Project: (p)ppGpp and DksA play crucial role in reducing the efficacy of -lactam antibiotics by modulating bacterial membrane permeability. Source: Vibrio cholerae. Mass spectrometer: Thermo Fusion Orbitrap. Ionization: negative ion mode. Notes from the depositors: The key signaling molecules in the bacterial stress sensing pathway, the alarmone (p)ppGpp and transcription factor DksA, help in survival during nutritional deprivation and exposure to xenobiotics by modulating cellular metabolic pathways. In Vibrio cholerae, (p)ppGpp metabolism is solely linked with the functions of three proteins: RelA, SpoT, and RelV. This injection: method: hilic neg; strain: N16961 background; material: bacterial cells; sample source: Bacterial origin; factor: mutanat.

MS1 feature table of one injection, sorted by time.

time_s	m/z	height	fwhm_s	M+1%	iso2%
141	701.6438	1.7e4	37	-	-
141	161.9051	1.6e4	46	-	-
143	115.0399	5.4e4	30	-	-
143	112.9854	5.2e4	27	-	-
143	102.0195	5.2e4	21	-	-
143	88.0038	5.1e4	16	-	-
143	131.0348	4.1e4	25	-	-
143	142.0508	4.0e4	25	-	-
143	98.0246	3.9e4	37	-	-
143	158.0822	3.3e4	27	-	-
143	129.0192	2.8e4	18	-	-
143	173.0819	2.7e4	20	-	-
143	166.8344	2.3e4	5	-	-
143	201.1133	2.0e4	7	-	-
143	112.9991	1.7e4	23	-	-
143	131.0712	1.7e4	18	-	-
143	163.9021	1.6e4	48	-	-
143	100.0038	1.3e4	9	-	-
143	172.0979	1.1e4	14	-	-
145	71.0137	5.3e4	20	-	-
145	130.8890	4.9e4	9	-	-
145	241.1195	4.8e4	7	-	-
145	144.8696	4.8e4	9	-	-
145	146.8666	4.7e4	9	-	-
145	128.8920	4.6e4	9	-	-
145	143.0712	4.2e4	41	-	-
145	151.0611	3.5e4	11	-	-
145	157.0869	3.4e4	76	-	-
145	112.0402	2.7e4	7	-	-
145	141.0191	2.5e4	9	-	-
145	83.0249	2.3e4	300	-	-
145	149.0607	2.0e4	41	-	-
145	132.8861	1.9e4	7	-	-
145	208.9347	1.7e4	7	-	-
145	145.0869	1.7e4	48	-	-
145	177.0402	1.5e4	11	-	-
145	292.0708	1.4e4	30	-	-
145	184.0382	1.4e4	12	-	-
145	134.8647	1.3e4	43	-	-
145	117.0555	1.3e4	60	-	-
145	185.0819	1.2e4	43	-	-
145	202.9604	1.2e4	14	-	-
145	127.0148	1.2e4	32	-	-
145	159.8450	1.2e4	9	-	-
145	159.0298	1.2e4	12	-	-
145	171.0775	1.0e4	28	-	-
145	238.0489	9.3e3	9	-	-
145	157.0505	9.1e3	9	-	-
145	259.0955	8.6e3	18	-	-
145	156.0301	8.2e3	9	-	-
145	213.1497	6.3e3	28	-	-
147	166.8351	4.4e4	12	-	-
147	171.1026	3.2e4	296	-	-
147	222.9681	3.1e4	11	-	-
147	186.8286	2.7e4	16	-	-
147	132.9001	2.3e4	21	-	-
147	132.8677	2.3e4	37	-	-
147	199.0724	2.2e4	7	-	-
147	92.0252	2.2e4	23	-	-
147	194.9059	2.1e4	7	-	-
147	136.0281	2.1e4	23	-	-
147	155.9110	2.0e4	23	-	-
147	166.9837	1.9e4	12	-	-
147	137.8917	1.8e4	23	-	-
147	168.8319	1.8e4	9	-	-
147	158.8466	1.8e4	20	-	-
147	161.8422	1.6e4	11	-	-
147	170.0238	1.5e4	11	-	-
147	82.9540	1.4e4	25	-	-
147	187.0612	1.4e4	7	-	-
147	150.9803	1.3e4	12	-	-
147	197.1547	1.0e4	66	-	-
147	110.0246	1.0e4	20	-	-
147	163.8394	1.0e4	12	-	-
147	185.1547	9.8e3	145	-	-
147	325.0924	9.2e3	23	-	-
147	287.0544	8.2e3	16	-	-
147	158.0457	8.0e3	9	-	-
147	192.9586	7.8e3	32	-	-
147	247.0396	7.2e3	20	-	-
147	124.0402	6.5e3	80	-	-
149	284.8937	4.4e4	21	-	-
149	408.6269	4.4e4	30	-	-
149	336.6915	4.3e4	32	-	-
149	231.0446	3.9e4	7	-	-
149	153.8685	3.2e4	11	-	-
149	166.8605	2.1e4	23	-	-
149	268.9197	2.1e4	20	-	-
149	262.7589	2.0e4	32	-	-
149	257.1144	1.9e4	9	-	-
149	185.1183	1.5e4	43	-	-
149	387.0908	1.4e4	25	-	-
149	128.9990	1.4e4	16	-	-
149	117.9285	1.4e4	30	-	-
149	186.0771	1.4e4	14	-	-
149	135.9709	1.3e4	94	-	-
149	306.8935	1.3e4	18	-	-
149	338.6890	1.2e4	30	-	-
149	487.6641	1.1e4	27	-	-
149	284.0625	8.9e3	14	-	-
